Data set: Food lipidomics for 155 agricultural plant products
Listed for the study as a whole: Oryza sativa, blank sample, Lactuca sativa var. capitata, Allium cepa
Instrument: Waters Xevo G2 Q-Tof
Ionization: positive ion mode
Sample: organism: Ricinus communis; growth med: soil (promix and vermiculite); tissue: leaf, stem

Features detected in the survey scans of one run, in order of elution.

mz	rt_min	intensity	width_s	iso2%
419.2976	3.20	1.6e3	13	-
181.1236	3.20	1.3e3	16	-
402.7746	3.20	1.2e3	13	-
966.6338	3.20	5.2e2	13	-
595.4753	3.20	4.3e2	8	-
757.5199	3.20	4.1e2	18	-
142.0284	3.23	1.4e3	8	-
648.5236	3.23	1.3e3	9	-
190.9570	3.23	9.6e2	45	-
207.1619	3.27	4.2e2	16	-
450.3593	3.27	4.1e2	10	-
805.5333	3.29	1.7e3	12	-
417.7882	3.29	3.3e2	12	-
129.1010	3.29	2.8e2	12	-
832.5772	3.31	1.5e3	14	-
784.5547	3.31	1.0e3	7	-
304.2635	3.31	6.3e2	10	-
826.5968	3.31	5.7e2	16	-
428.8046	3.31	5.2e2	21	-
756.5239	3.31	4.7e2	8	-
752.5397	3.31	4.1e2	4	-
846.5869	3.33	1.4e3	23	-
414.7762	3.33	8.7e2	10	-
767.4885	3.33	8.4e2	3	-
427.2876	3.33	6.6e2	8	-
787.5690	3.33	6.2e2	9	-
798.5836	3.33	4.4e2	7	-
832.5006	3.35	5.0e2	14	-
188.9576	3.37	8.5e2	63	-
840.6084	3.40	1.1e3	14	-
714.5105	3.40	7.2e2	22	-
800.5649	3.40	5.0e2	9	-
687.5153	3.44	1.9e3	5	-
969.5542	3.44	7.7e2	7	-
809.5285	3.44	6.0e2	9	-
424.2920	3.46	1.4e3	20	-
392.2896	3.46	9.8e2	13	-
430.3173	3.46	9.1e2	8	-
476.3627	3.46	8.4e2	16	-
338.2828	3.46	6.9e2	11	-
251.1829	3.46	5.2e2	7	-
161.1311	3.46	4.2e2	7	-
259.2041	3.49	7.0e2	5	-
799.5947	3.49	5.0e2	16	-
792.5298	3.53	1.1e3	6	-
806.5516	3.53	8.7e2	18	-
705.5313	3.53	5.5e2	9	-
816.5753	3.56	1.7e3	10	-
833.5329	3.60	1.6e3	10	-
669.5027	3.60	7.8e2	6	-
803.5360	3.60	4.9e2	9	-
842.6027	3.60	3.7e2	24	-
819.5664	3.63	7.8e2	13	-
808.5527	3.67	1.5e3	6	-
797.5546	3.67	8.7e2	14	-
824.5705	3.74	1.5e3	17	-
724.5047	3.74	9.7e2	15	-
567.4280	3.74	9.5e2	13	-
814.5671	3.78	1.7e3	21	-
759.5372	3.82	1.3e3	13	-
909.6552	3.82	1.2e3	16	-
1475.0476	3.82	7.7e2	17	-
712.4852	3.85	1.2e3	24	-
1424.9852	3.85	1.2e3	8	-
762.5496	3.89	1.3e3	6	-
1485.0728	3.92	1.4e3	30	-
184.0737	3.96	1.3e3	30	-
815.6093	3.96	1.3e3	11	-
1487.0847	3.96	1.2e3	22	-
1500.0496	3.96	1.1e3	17	-
1521.0739	3.96	6.4e2	9	-
809.6068	3.96	4.5e2	11	-
1483.0419	4.00	1.9e3	11	-
1431.0258	4.00	1.2e3	9	-
752.5374	4.03	1.8e3	11	-
917.6116	4.07	1.3e3	11	-
1483.0893	4.10	1.1e3	13	-
170.1279	4.10	3.7e2	8	-
1528.0808	4.14	1.5e3	18	-
1458.0870	4.17	1.8e3	19	-
314.2756	4.17	1.8e3	13	-
1486.0930	4.17	1.6e3	18	-
775.5685	4.17	5.3e2	15	-
601.5242	4.21	1.8e3	13	-
1507.1165	4.21	1.7e3	32	-
1490.1049	4.21	5.1e2	9	-
1458.0478	4.25	1.7e3	17	-
1485.0576	4.25	8.7e2	24	-
1546.1173	4.25	8.6e2	17	-
1535.1162	4.32	2.0e3	11	-
603.5273	4.32	1.9e3	20	-
923.5192	4.32	1.6e3	15	-
690.5069	4.32	1.5e3	19	-
391.2810	4.32	1.2e3	10	-
171.1485	4.32	3.9e2	22	-
738.5029	4.32	3.6e2	11	-
692.5170	4.35	1.9e3	11	-
843.6342	4.35	1.7e3	13	-
779.5379	4.35	1.4e3	19	-
147.9311	4.35	1.0e3	20	-
188.9563	4.35	1.0e3	25	-
765.6123	4.39	9.7e2	18	-
813.6250	4.42	2.0e3	11	-
688.4736	4.42	1.1e3	19	-
830.6200	4.42	6.7e2	11	-
605.5456	4.42	3.6e2	13	-
697.4853	4.42	3.3e2	15	-
882.6579	4.46	1.8e3	11	-
965.5790	4.46	1.1e3	13	-
750.5948	4.50	1.2e3	17	-
967.5707	4.50	1.1e3	14	-
966.5701	4.50	6.4e2	18	-
760.4262	4.53	1.1e3	16	-
761.3690	4.53	4.4e2	11	-
747.5895	4.57	1.1e3	19	-
840.6631	4.57	9.1e2	6	-
819.6447	4.57	6.1e2	14	-
868.6469	4.57	6.0e2	19	-
817.5926	4.57	4.8e2	16	-
1546.1784	4.60	1.5e3	8	-
802.6388	4.60	8.8e2	10	-
149.0202	4.60	6.8e2	22	-
745.6658	4.60	6.0e2	10	-
575.4742	4.60	5.0e2	17	-
766.5474	4.60	2.8e2	12	-
445.3699	4.64	1.6e3	10	-
808.5755	4.64	1.6e3	13	-
688.4982	4.64	8.5e2	15	-
790.6403	4.64	5.3e2	15	-
339.2887	4.66	1.6e3	13	-
680.5924	4.66	8.7e2	15	-
949.5901	4.66	3.1e2	13	-
816.6240	4.69	1.1e3	13	-
763.6769	4.69	9.7e2	31	-
169.1347	4.69	5.3e2	30	-
766.6221	4.72	1.3e3	15	-
843.5878	4.72	8.2e2	18	-
903.5713	4.72	6.8e2	9	-
612.5491	4.72	5.1e2	13	-
167.0342	4.72	4.0e2	21	-
786.3680	4.72	3.4e2	15	-
885.5474	4.75	1.8e3	19	53
785.6739	4.75	1.3e3	13	-
702.6065	4.75	6.8e2	13	-
171.1462	4.75	4.2e2	21	-
680.5729	4.78	6.3e2	20	-
764.6655	4.78	6.2e2	18	-
841.6629	4.78	5.9e2	13	-
963.5908	4.78	2.8e2	10	-
765.6098	4.82	1.0e3	12	-
341.3034	4.82	9.7e2	11	-
842.6217	4.82	8.4e2	19	-
919.5616	4.82	8.1e2	12	-
678.5824	4.82	6.6e2	12	-
713.4999	4.82	5.6e2	20	-
662.5718	4.85	1.7e3	9	-
704.5820	4.85	9.0e2	10	-
691.5110	4.85	6.8e2	23	-
933.5670	4.85	6.2e2	8	-
815.6179	4.85	6.0e2	14	-
446.3686	4.85	5.5e2	10	-
778.5283	4.88	1.0e3	19	-
765.5950	4.88	4.2e2	14	-
747.6029	4.91	1.8e3	14	-
688.4873	4.91	1.2e3	18	-
870.5523	4.91	7.4e2	8	-
839.6661	4.91	6.9e2	13	-
601.5242	4.91	6.6e2	16	-
567.4209	4.91	5.1e2	8	-
392.2902	4.91	3.8e2	10	-
949.5799	4.93	1.2e3	12	-
1030.8481	4.93	1.0e3	6	-
170.1287	4.93	9.0e2	43	-
568.4314	4.93	8.4e2	17	-
427.3765	4.93	5.7e2	19	-
673.4796	4.93	3.5e2	24	-
585.5271	4.96	5.7e2	5	-
165.0655	4.96	3.6e2	11	-
715.4980	4.98	7.0e2	18	-
781.5498	5.00	1.1e3	16	-
846.6811	5.00	1.1e3	11	-
664.5901	5.00	1.0e3	21	-
847.7033	5.00	6.3e2	4	-
550.4826	5.00	4.4e2	6	-
737.5257	5.01	1.1e3	8	-
391.2793	5.01	1.0e3	11	-
431.3795	5.01	8.9e2	5	-
998.7100	5.01	8.1e2	4	-
763.6794	5.03	7.2e2	11	-
776.6059	5.03	7.1e2	7	-
801.6494	5.03	6.6e2	18	-
717.5152	5.03	5.4e2	14	-
839.5235	5.03	4.7e2	11	-
689.4996	5.03	4.6e2	13	-
598.4298	5.03	3.6e2	11	-
767.6372	5.03	3.4e2	15	-
783.6415	5.03	3.4e2	19	-
773.5873	5.06	1.9e3	11	-
911.5332	5.06	1.7e3	13	-
611.4766	5.06	1.6e3	11	-
790.6996	5.06	1.3e3	10	-
577.5194	5.06	9.7e2	14	-
149.9308	5.06	8.9e2	51	-
695.4895	5.06	8.8e2	9	-
709.5162	5.06	8.4e2	8	-
572.5214	5.06	6.5e2	10	-
569.4254	5.06	5.3e2	13	-
170.1341	5.06	4.8e2	15	-
191.1801	5.06	4.2e2	10	-
802.6201	5.10	1.5e3	13	-
823.5293	5.10	1.3e3	11	-
925.5514	5.10	8.0e2	15	-
163.1484	5.10	7.9e2	9	-
149.9340	5.10	7.8e2	17	-
215.1789	5.10	4.3e2	14	-
638.5851	5.14	1.7e3	15	-
569.4433	5.14	1.5e3	11	-
760.6976	5.14	1.1e3	9	-
695.6034	5.14	1.1e3	11	-
217.1938	5.14	1.0e3	10	-
735.5709	5.14	9.5e2	14	-
889.5673	5.14	8.0e2	16	-
714.6526	5.14	6.8e2	14	-
169.1320	5.14	6.3e2	21	-
782.6525	5.14	4.7e2	18	-
696.5849	5.14	4.5e2	15	-
573.4786	5.14	3.2e2	12	-
870.6096	5.17	1.7e3	6	-
602.5180	5.17	1.1e3	8	-
812.6800	5.17	9.9e2	10	-
149.9269	5.17	4.7e2	11	-
1463.9545	5.21	5.7e2	7	-
893.7644	5.23	1.1e3	5	-
895.2950	5.23	9.2e2	5	-
1001.4414	5.23	3.6e2	7	-
933.6162	5.23	3.3e2	16	-
1341.8197	5.24	1.9e3	5	-
1342.3163	5.24	1.0e3	5	-
655.5675	5.24	6.4e2	16	-
1466.0071	5.24	5.0e2	6	-
1568.0055	5.24	3.1e2	5	-
894.0238	5.26	1.1e3	4	-
952.5614	5.26	1.0e3	12	-
798.6260	5.28	1.4e3	12	-
619.5293	5.28	1.1e3	8	-
910.5234	5.28	6.8e2	10	-
940.5426	5.28	6.7e2	4	-
915.5192	5.28	5.0e2	10	-
952.5901	5.30	1.7e3	15	-
147.9297	5.30	1.4e3	14	-
799.6076	5.30	1.2e3	17	-
981.5210	5.30	7.7e2	7	-
1464.0274	5.30	6.1e2	4	-
1564.0138	5.30	3.4e2	6	-
314.2780	5.33	1.3e3	7	-
858.6104	5.33	1.0e3	12	-
916.5174	5.33	4.8e2	8	-
714.5029	5.37	1.8e3	30	-
673.5811	5.37	1.4e3	6	-
734.5679	5.37	6.1e2	12	-
171.1511	5.37	5.3e2	11	-
563.5396	5.37	5.0e2	10	-
773.6951	5.40	9.5e2	17	-
774.6990	5.40	8.4e2	19	-
188.9564	5.40	5.3e2	13	-
830.6715	5.40	4.1e2	15	-
128.1054	5.40	2.9e2	12	-
207.1608	5.40	2.8e2	14	-
697.6339	5.44	1.4e3	19	-
698.6302	5.44	1.0e3	16	-
873.6446	5.44	9.9e2	18	-
111.0924	5.44	7.3e2	8	-
785.5767	5.44	7.1e2	19	-
279.1595	5.44	7.0e2	12	-
671.4771	5.44	6.5e2	22	-
203.1808	5.44	5.9e2	16	-
714.6238	5.44	3.4e2	25	-
183.1488	5.44	3.1e2	14	-
815.6522	5.47	1.1e3	15	-
790.6210	5.47	9.4e2	16	-
887.5762	5.47	9.3e2	8	-
562.5261	5.47	7.9e2	16	-
271.2426	5.47	6.3e2	14	-
395.3602	5.47	6.2e2	16	-
407.3607	5.47	6.1e2	18	-
840.5443	5.47	4.9e2	15	-
900.7498	5.47	3.3e2	14	-
199.1707	5.47	3.1e2	15	-
695.6134	5.51	1.3e3	14	-
1002.7439	5.51	9.8e2	8	-
813.6124	5.51	8.8e2	15	-
697.6197	5.51	8.1e2	14	-
815.6234	5.51	8.0e2	26	-
765.6189	5.51	5.1e2	12	-
757.5350	5.51	4.5e2	16	-
818.6597	5.51	2.9e2	18	-
784.5813	5.54	1.7e3	26	-
686.5813	5.54	5.9e2	9	-
603.5343	5.57	2.0e3	12	-
816.6530	5.57	1.1e3	18	-
951.5877	5.60	1.7e3	12	-
907.5276	5.60	9.0e2	17	-
573.4946	5.60	5.5e2	20	-
652.5828	5.60	4.4e2	13	-
732.6702	5.62	2.0e3	12	-
664.5890	5.62	1.2e3	14	-
550.4152	5.62	1.1e3	10	-
759.6522	5.62	8.3e2	5	-
695.5934	5.62	4.5e2	10	-
604.5413	5.63	8.2e2	12	-
902.7084	5.63	6.4e2	10	-
570.4323	5.63	6.1e2	13	-
781.5564	5.63	5.0e2	33	-
991.6081	5.63	4.3e2	13	-
965.7461	5.65	1.3e3	3	-
391.2831	5.65	1.3e3	9	-
568.4257	5.65	1.2e3	11	-
149.9316	5.65	1.2e3	10	-
714.6569	5.65	1.0e3	9	-
1039.7868	5.65	9.7e2	6	-
715.6723	5.65	8.3e2	9	-
1192.8587	5.65	7.1e2	7	-
901.7038	5.65	6.8e2	6	-
999.7776	5.65	5.5e2	9	-
626.5699	5.65	4.3e2	9	-
916.5717	5.67	1.9e3	8	-
688.4888	5.67	1.2e3	18	-
859.7421	5.67	9.9e2	10	-
860.6515	5.67	9.3e2	12	-
171.1499	5.67	7.4e2	12	-
798.6315	5.67	4.2e2	8	-
792.5572	5.67	4.0e2	8	-
713.4877	5.67	3.6e2	27	-
896.7153	5.67	3.6e2	15	-
978.7452	5.70	1.9e3	11	-
844.7545	5.70	1.4e3	11	-
907.5949	5.70	1.4e3	9	-
905.6030	5.70	1.3e3	6	-
887.7667	5.70	7.1e2	10	-
821.6723	5.70	5.5e2	8	-
886.7450	5.70	5.2e2	13	-
734.5617	5.70	3.8e2	6	-
301.2151	5.70	3.8e2	17	-
128.1068	5.70	3.3e2	9	-
575.5028	5.72	1.1e3	21	-
980.7614	5.72	9.2e2	9	-
932.8068	5.72	6.6e2	9	-
819.7436	5.72	6.6e2	13	-
687.6233	5.72	5.3e2	18	-
889.6004	5.75	1.6e3	13	-
1047.7620	5.75	8.2e2	13	-
875.7611	5.75	7.9e2	6	-
147.9294	5.75	7.4e2	14	-
859.7858	5.75	7.1e2	10	-
921.7123	5.75	6.1e2	12	-
215.1800	5.75	5.2e2	25	-
798.6092	5.75	4.6e2	10	-
203.1802	5.77	1.7e3	8	-
890.5967	5.77	1.5e3	7	-
257.2263	5.77	1.3e3	8	-
1005.7819	5.77	1.2e3	8	-
782.7104	5.77	1.1e3	14	-
805.6727	5.77	1.0e3	14	-
817.6412	5.77	9.3e2	6	-
885.5501	5.77	9.2e2	11	-
664.6032	5.77	7.1e2	16	-
217.1927	5.77	7.0e2	11	-
243.2106	5.77	6.5e2	9	-
778.5353	5.77	4.2e2	8	-
597.4607	5.77	3.5e2	8	-
327.2986	5.77	3.4e2	14	-
873.5640	5.80	1.9e3	11	-
815.7375	5.80	1.4e3	8	-
614.5721	5.80	1.3e3	7	-
916.8082	5.80	1.2e3	11	-
843.7446	5.80	1.0e3	19	-
163.1496	5.80	9.4e2	10	-
427.3774	5.80	6.0e2	24	-
698.6370	5.80	5.7e2	10	-
785.5896	5.80	5.6e2	17	-
597.5385	5.80	5.2e2	7	-
806.6939	5.80	5.0e2	10	-
712.5038	5.80	4.9e2	11	-
830.7762	5.80	3.9e2	8	-
680.6292	5.80	3.4e2	8	-
888.7290	5.80	3.0e2	10	-
535.4343	5.84	1.1e3	16	-
895.5403	5.84	9.5e2	17	-
886.6615	5.84	8.3e2	20	-
271.2451	5.84	7.8e2	14	-
692.5219	5.84	7.3e2	28	-
898.6600	5.84	4.6e2	15	-
129.1035	5.84	3.6e2	30	-
700.6069	5.86	1.9e3	11	-
802.6301	5.86	1.2e3	7	-
959.6213	5.86	1.1e3	7	-
757.5611	5.86	9.5e2	16	-
714.5343	5.86	8.5e2	13	-
638.5863	5.86	8.5e2	10	-
761.5781	5.86	6.9e2	19	-
